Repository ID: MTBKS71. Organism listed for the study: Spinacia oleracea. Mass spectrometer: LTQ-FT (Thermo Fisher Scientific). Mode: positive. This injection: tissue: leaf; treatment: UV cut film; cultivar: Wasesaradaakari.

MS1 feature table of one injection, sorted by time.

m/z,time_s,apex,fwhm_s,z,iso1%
394.895,1557,1.9e4,26,-,-
1382.064,1557,1.8e4,35,-,-
1090.272,1557,1.7e4,8,1,56
425.271,1557,1.7e4,13,-,-
460.706,1557,1.6e4,21,-,-
502.595,1557,1.5e4,20,-,-
368.569,1557,1.2e4,23,-,-
1105.683,1559,2.0e4,16,-,-
361.092,1559,1.7e4,10,-,-
460.701,1559,1.4e4,12,-,-
309.998,1559,1.1e4,10,-,-
886.237,1559,9.9e3,7,-,-
327.692,1559,8.9e3,13,-,-
552.860,1560,2.8e4,7,-,-
394.904,1560,2.5e4,8,-,-
425.279,1560,2.4e4,15,-,-
502.600,1560,2.3e4,8,-,-
921.421,1560,2.0e4,16,-,-
460.718,1560,2.0e4,12,-,-
1078.477,1560,1.9e4,13,-,-
368.577,1560,1.7e4,16,-,-
382.030,1560,1.2e4,20,-,-
376.033,1560,1.1e4,49,-,-
614.255,1562,1.5e4,10,-,-
394.887,1562,1.4e4,16,-,-
425.260,1562,1.4e4,8,-,-
691.030,1562,1.3e4,15,-,-
1349.818,1562,1.1e4,12,-,-
502.577,1562,1.1e4,8,-,-
1097.702,1562,9.1e3,12,-,-
1012.612,1564,1.5e4,6,-,-
588.259,1564,1.0e4,6,-,-
614.266,1567,2.4e4,21,-,-
502.585,1567,1.6e4,26,-,-
425.266,1567,1.4e4,23,-,-
610.213,1567,1.0e4,96,-,-
693.278,1568,1.4e4,17,1,47
789.740,1568,8.8e3,18,-,-
541.282,1570,1.8e4,22,-,-
809.396,1570,1.5e4,22,-,-
595.130,1572,1.3e4,7,-,-
308.001,1572,9.5e3,14,-,-
1120.733,1573,1.3e4,77,-,-
552.869,1575,1.1e4,12,-,-
691.087,1575,8.9e3,10,-,-
762.349,1577,1.4e4,7,-,-
502.606,1577,9.9e3,10,-,-
1139.656,1579,2.3e4,72,-,-
309.998,1579,1.3e4,33,-,-
236.184,1580,2.7e4,16,-,-
614.286,1580,2.1e4,9,-,-
691.071,1580,2.0e4,9,-,-
789.792,1580,1.7e4,10,-,-
394.903,1580,1.4e4,14,-,-
381.036,1580,1.3e4,79,-,-
1105.691,1580,1.1e4,12,-,-
770.267,1580,8.9e3,14,-,-
350.117,1582,2.6e4,15,-,-
1008.614,1586,1.5e4,7,-,-
552.828,1586,1.0e4,7,-,-
1124.685,1587,2.6e4,72,-,-
1140.659,1587,1.5e4,72,-,-
394.888,1591,1.3e4,14,-,-
425.263,1591,1.3e4,30,-,-
1382.049,1591,1.2e4,11,-,-
921.388,1591,1.2e4,14,-,-
350.117,1593,2.7e4,11,-,-
765.299,1594,2.4e4,9,-,-
614.260,1594,1.9e4,30,-,-
552.836,1594,1.5e4,30,-,-
394.244,1594,1.3e4,7,-,-
921.365,1594,1.2e4,16,-,-
502.578,1594,1.1e4,16,-,-
394.878,1594,1.1e4,14,-,-
903.552,1594,1.1e4,7,-,-
1125.688,1594,1.0e4,97,-,-
394.884,1596,1.2e4,14,-,-
460.697,1596,1.0e4,16,-,-
541.282,1598,1.8e4,25,-,-
1265.583,1598,1.7e4,7,1,54
552.823,1598,1.4e4,10,-,-
502.569,1598,1.1e4,10,-,-
394.892,1601,9.9e3,34,-,-
453.179,1601,9.4e3,9,-,-
541.615,1601,8.5e3,35,-,-
789.774,1603,1.6e4,25,-,-
677.355,1603,1.3e4,7,-,-
523.109,1603,9.8e3,12,-,-
609.146,1605,2.8e4,9,-,-
350.117,1605,2.8e4,19,-,-
614.277,1605,2.1e4,11,-,-
1382.065,1605,1.3e4,20,-,-
921.398,1605,1.2e4,21,-,-
382.030,1605,9.0e3,18,-,-
1104.706,1605,8.3e3,27,-,-
469.354,1607,2.2e4,74,-,-
425.269,1607,1.2e4,28,-,-
763.283,1607,1.1e4,9,-,-
926.636,1607,1.0e4,12,-,-
779.278,1607,9.5e3,7,-,-
359.733,1607,8.7e3,55,-,-
266.233,1607,8.3e3,28,-,-
308.001,1608,1.1e4,18,-,-
541.282,1610,1.8e4,16,-,-
1105.631,1610,1.3e4,11,-,-
502.569,1610,1.2e4,11,-,-
921.367,1610,1.2e4,11,-,-
425.256,1610,9.9e3,11,-,-
691.028,1612,2.0e4,11,-,-
789.746,1612,1.6e4,9,-,-
394.879,1612,1.4e4,7,-,-
460.691,1612,1.1e4,7,-,-
249.206,1612,8.7e3,43,-,-
368.554,1612,8.7e3,14,-,-
810.808,1612,8.6e3,14,-,-
382.030,1612,8.4e3,74,-,-
1023.127,1616,1.6e4,7,-,-
460.706,1616,9.4e3,23,-,-
236.184,1617,2.6e4,18,-,-
552.856,1617,1.3e4,13,-,-
309.998,1617,1.2e4,36,-,-
1105.670,1617,9.1e3,5,-,-
859.197,1619,1.3e4,14,-,-
425.274,1619,1.1e4,18,-,-
394.897,1619,9.0e3,22,-,-
502.597,1619,8.4e3,18,-,-
609.146,1623,2.5e4,9,1,32
653.136,1625,2.5e4,9,-,-
236.184,1625,2.4e4,7,-,-
789.758,1625,1.6e4,15,-,-
921.378,1625,1.3e4,13,-,-
394.878,1627,1.3e4,16,-,-
1133.542,1628,2.7e4,11,1,40
1189.852,1628,1.6e4,7,-,-
308.001,1628,1.3e4,71,-,-
1189.563,1628,1.0e4,7,-,-
807.347,1630,1.3e4,7,-,-
394.893,1630,1.2e4,32,-,-
552.846,1630,9.6e3,19,-,-
539.597,1632,9.8e3,35,-,-
359.737,1632,8.6e3,30,-,-
266.233,1634,8.1e3,20,-,-
616.291,1637,1.8e4,12,1,39
703.283,1637,9.9e3,8,-,-
828.439,1639,1.1e4,12,-,-
1301.594,1639,1.1e4,8,2,143
935.284,1639,9.5e3,10,-,-
649.396,1639,9.0e3,6,-,-
457.332,1639,8.2e3,8,-,-
614.261,1642,2.4e4,14,-,-
789.768,1642,2.3e4,19,-,-
1105.663,1642,1.5e4,14,-,-
502.582,1642,1.4e4,32,-,-
425.264,1642,1.3e4,21,-,-
460.700,1642,1.3e4,18,-,-
368.563,1642,1.1e4,14,-,-
266.233,1642,9.5e3,15,-,-
1127.866,1644,1.1e4,12,-,-
933.070,1645,2.1e4,17,-,-
1087.409,1645,2.0e4,15,3,162
1088.243,1645,1.8e4,15,-,-
614.273,1647,2.6e4,15,-,-
502.590,1647,1.6e4,12,-,-
425.269,1647,1.5e4,16,-,-
1109.149,1647,1.2e4,8,-,-
815.936,1647,9.7e3,15,-,-
816.311,1647,8.9e3,20,-,-
1236.075,1649,1.6e4,8,-,-
661.359,1649,1.6e4,8,-,-
1109.006,1649,1.3e4,11,-,-
789.407,1649,9.5e3,10,-,-
1428.700,1649,8.3e3,10,-,-
932.212,1651,2.7e4,15,1,45
691.028,1651,2.7e4,22,-,-
236.184,1651,2.6e4,11,-,-
502.573,1651,1.5e4,20,-,-
394.881,1651,1.5e4,45,-,-
612.210,1651,1.1e4,67,-,-
1087.578,1653,2.7e4,13,3,139
921.365,1653,1.9e4,19,-,-
425.253,1653,1.3e4,18,-,-
368.555,1653,9.9e3,11,-,-
789.749,1655,2.3e4,14,-,-
460.697,1655,1.5e4,46,-,-
368.557,1655,1.2e4,29,-,-
816.057,1655,1.1e4,18,-,-
1088.403,1655,8.8e3,15,-,-
1070.459,1657,1.8e4,15,1,44
615.405,1657,8.6e3,14,-,-
1006.791,1657,8.2e3,10,-,-
236.184,1658,2.7e4,13,-,-
691.018,1658,2.6e4,20,-,-
425.248,1658,1.6e4,8,-,-
309.998,1658,1.6e4,94,-,-
308.001,1658,1.1e4,17,-,-
541.615,1658,9.0e3,31,-,-
345.061,1660,2.2e4,8,-,-
394.874,1660,1.4e4,7,-,-
1041.085,1660,1.1e4,8,-,-
614.232,1662,2.0e4,13,-,-
552.810,1662,1.9e4,12,-,-
394.868,1662,1.5e4,15,-,-
921.349,1662,1.4e4,19,-,-
378.030,1662,8.9e3,21,-,-
1105.651,1663,1.7e4,10,-,-
932.355,1663,1.3e4,17,-,-
1070.961,1665,1.6e4,20,-,-
425.264,1665,1.5e4,17,-,-
381.036,1665,1.2e4,53,-,-
249.206,1666,8.1e3,27,-,-
614.240,1668,2.4e4,15,-,-
552.819,1668,2.0e4,8,-,-
789.736,1668,1.9e4,14,-,-
502.564,1668,1.5e4,20,-,-
460.686,1668,1.3e4,16,-,-
809.398,1668,8.2e3,29,-,-
541.282,1670,2.2e4,35,-,-
1120.558,1670,1.4e4,7,-,-
308.001,1670,1.2e4,18,-,-
1233.559,1671,9.0e3,21,-,-
614.244,1673,2.1e4,7,-,-
957.471,1675,2.4e4,11,1,50
812.416,1675,2.2e4,14,1,30
503.338,1675,1.9e4,11,1,27
971.482,1675,1.7e4,11,-,-
825.428,1675,1.4e4,9,-,-
1105.641,1675,1.3e4,25,-,-
368.557,1675,1.2e4,58,-,-
614.256,1677,2.3e4,16,-,-
552.835,1677,2.3e4,37,-,-
1089.513,1677,1.9e4,9,1,66
789.753,1677,1.8e4,14,-,-
1236.076,1677,1.7e4,7,-,-
502.577,1677,1.7e4,11,-,-
394.884,1677,1.6e4,19,-,-
460.697,1677,1.5e4,14,-,-
425.259,1677,1.4e4,28,-,-
1382.032,1677,1.4e4,13,-,-
921.376,1677,1.3e4,39,-,-
612.209,1677,1.0e4,122,-,-
999.257,1682,1.9e4,9,-,-
998.257,1682,1.4e4,7,-,-
368.552,1682,9.1e3,22,-,-
998.926,1684,2.6e4,9,-,-
308.001,1687,1.4e4,14,-,-
425.265,1687,1.2e4,9,-,-
921.392,1687,1.2e4,12,-,-
394.887,1687,1.2e4,14,-,-
359.736,1687,8.6e3,71,-,-
1120.558,1689,2.4e4,9,1,62
825.429,1689,2.3e4,7,1,51
614.272,1689,2.0e4,10,-,-
552.847,1689,1.6e4,18,-,-
502.588,1689,1.2e4,12,-,-
394.890,1689,1.1e4,12,-,-
368.564,1689,8.2e3,12,-,-
236.184,1693,2.8e4,9,-,-
541.282,1693,1.9e4,30,-,-
460.694,1693,1.5e4,9,-,-
1140.660,1698,1.4e4,34,1,57
249.206,1698,8.9e3,28,-,-
425.254,1701,1.3e4,40,-,-
1139.656,1703,2.1e4,30,-,-
691.030,1705,2.5e4,41,-,-
552.827,1705,1.9e4,35,-,-
394.879,1705,1.6e4,25,-,-
541.615,1705,9.5e3,29,-,-
614.260,1706,2.2e4,27,-,-
552.836,1706,2.0e4,27,-,-
789.754,1706,1.9e4,64,-,-
502.577,1706,1.5e4,13,-,-
460.697,1706,1.3e4,13,-,-
810.625,1708,9.1e3,13,2,110
1113.375,1710,1.7e4,8,1,64
921.364,1710,1.4e4,55,-,-
810.456,1711,8.8e3,16,3,140
374.160,1713,2.0e4,8,-,-
394.873,1713,1.0e4,28,-,-
536.097,1713,9.7e3,8,-,-
614.250,1714,2.4e4,21,-,-
1105.627,1714,1.5e4,22,-,-
1382.018,1714,1.4e4,45,-,-
789.744,1716,1.9e4,28,-,-
359.077,1716,9.0e3,10,-,-
425.246,1716,8.0e3,35,-,-
789.767,1718,1.6e4,14,-,-
1077.464,1718,1.5e4,13,2,118
394.896,1718,1.1e4,15,-,-
884.220,1719,8.0e3,10,-,-
593.115,1721,2.8e4,10,-,-
425.262,1721,1.4e4,15,-,-
502.585,1721,1.3e4,20,-,-
368.563,1721,1.1e4,18,-,-
308.001,1723,1.3e4,18,-,-
823.377,1723,1.1e4,17,-,-
541.282,1724,2.3e4,13,-,-
502.565,1724,1.0e4,31,-,-
691.017,1726,1.7e4,7,-,-
552.818,1726,1.3e4,15,-,-
789.729,1726,1.3e4,7,-,-
425.254,1731,1.1e4,24,-,-
739.339,1731,9.4e3,7,-,-
425.273,1733,8.0e3,12,-,-
1204.629,1734,1.3e4,12,-,-
541.282,1736,1.9e4,12,-,-
1204.380,1736,1.4e4,7,2,136
964.104,1736,1.1e4,14,-,-
963.904,1736,9.3e3,10,-,-
1201.691,1736,9.2e3,7,-,-
344.150,1736,8.9e3,7,-,-
1205.130,1736,8.5e3,14,-,-
308.001,1738,1.5e4,12,-,-
812.550,1738,1.3e4,5,-,-
1202.026,1738,9.7e3,9,-,-
964.306,1738,8.9e3,10,-,-
921.377,1739,1.3e4,14,-,-
1105.642,1739,1.3e4,14,-,-
970.551,1739,8.2e3,21,-,-
692.823,1741,2.1e4,18,-,-
614.257,1741,2.0e4,14,-,-
552.834,1741,1.9e4,32,-,-
394.885,1741,1.5e4,42,-,-
460.696,1741,1.3e4,16,-,-
810.454,1741,1.2e4,7,2,63
693.110,1741,1.2e4,23,-,-
215.841,1741,8.3e3,42,-,-
692.680,1743,2.7e4,14,-,-
1426.654,1743,2.7e4,9,1,69
1277.585,1743,2.4e4,9,1,79
541.282,1743,1.6e4,9,-,-
807.763,1743,9.8e3,21,3,134
692.394,1743,9.7e3,13,-,-
1145.542,1743,8.8e3,7,-,-
359.739,1743,8.5e3,19,-,-
968.950,1745,2.7e4,20,-,-
1043.064,1745,2.6e4,9,-,-
381.036,1745,1.4e4,91,-,-
610.213,1745,1.2e4,134,-,-
502.580,1745,1.2e4,16,-,-
460.701,1745,1.1e4,35,-,-
1211.434,1745,1.1e4,21,-,-
693.251,1745,8.3e3,16,-,-
692.966,1747,2.1e4,16,-,-
692.537,1747,1.5e4,21,-,-
807.929,1747,1.3e4,20,3,83
1042.559,1747,1.1e4,9,3,218
539.600,1747,1.0e4,33,-,-
815.785,1747,1.0e4,21,2,94
815.955,1748,1.8e4,14,-,-
502.588,1748,1.5e4,16,-,-
394.894,1748,1.4e4,25,-,-
460.708,1748,1.4e4,39,-,-
810.625,1748,1.3e4,18,-,-
810.793,1748,1.3e4,9,-,-
269.800,1748,9.4e3,35,-,-
691.051,1750,2.3e4,13,-,-
614.264,1750,2.2e4,47,-,-
789.765,1750,1.8e4,35,-,-
425.268,1750,1.6e4,16,-,-
368.564,1750,1.1e4,18,-,-
1211.186,1750,9.9e3,20,2,102
539.591,1750,9.3e3,33,-,-
541.616,1750,9.3e3,9,-,-
308.001,1752,1.7e4,33,-,-
969.912,1752,1.5e4,13,-,-
723.694,1752,1.4e4,23,-,-
852.306,1752,1.0e4,12,-,-
816.125,1752,9.2e3,20,-,-
378.030,1752,9.0e3,33,1,35
539.608,1752,8.3e3,16,-,-
723.982,1754,1.7e4,14,-,-
551.353,1754,1.5e4,16,2,75
844.278,1754,1.2e4,19,3,95
359.735,1754,1.1e4,44,-,-
502.595,1754,1.1e4,23,-,-
394.882,1756,2.0e4,11,-,-
425.260,1756,1.8e4,18,-,-
502.574,1756,1.7e4,16,-,-
1012.570,1756,1.5e4,19,-,-
1265.961,1756,1.2e4,11,-,-
368.558,1756,1.2e4,30,-,-
269.803,1756,9.5e3,38,-,-
215.843,1756,8.0e3,37,-,-
691.032,1757,2.5e4,11,-,-
460.693,1757,1.5e4,11,-,-
846.808,1757,1.1e4,14,-,-
852.140,1757,9.8e3,10,3,77
1277.584,1759,2.6e4,9,1,60
309.998,1759,1.3e4,43,-,-
723.837,1759,1.3e4,19,-,-
425.270,1759,1.2e4,38,-,-
368.565,1759,8.2e3,82,-,-
691.056,1761,2.0e4,18,-,-
614.273,1761,2.0e4,23,-,-
552.848,1761,1.8e4,16,-,-
1013.974,1761,8.8e3,19,-,-
724.125,1762,1.1e4,14,-,-
249.206,1762,8.0e3,10,-,-
378.030,1766,8.3e3,10,-,-
839.408,1771,2.4e4,9,-,-
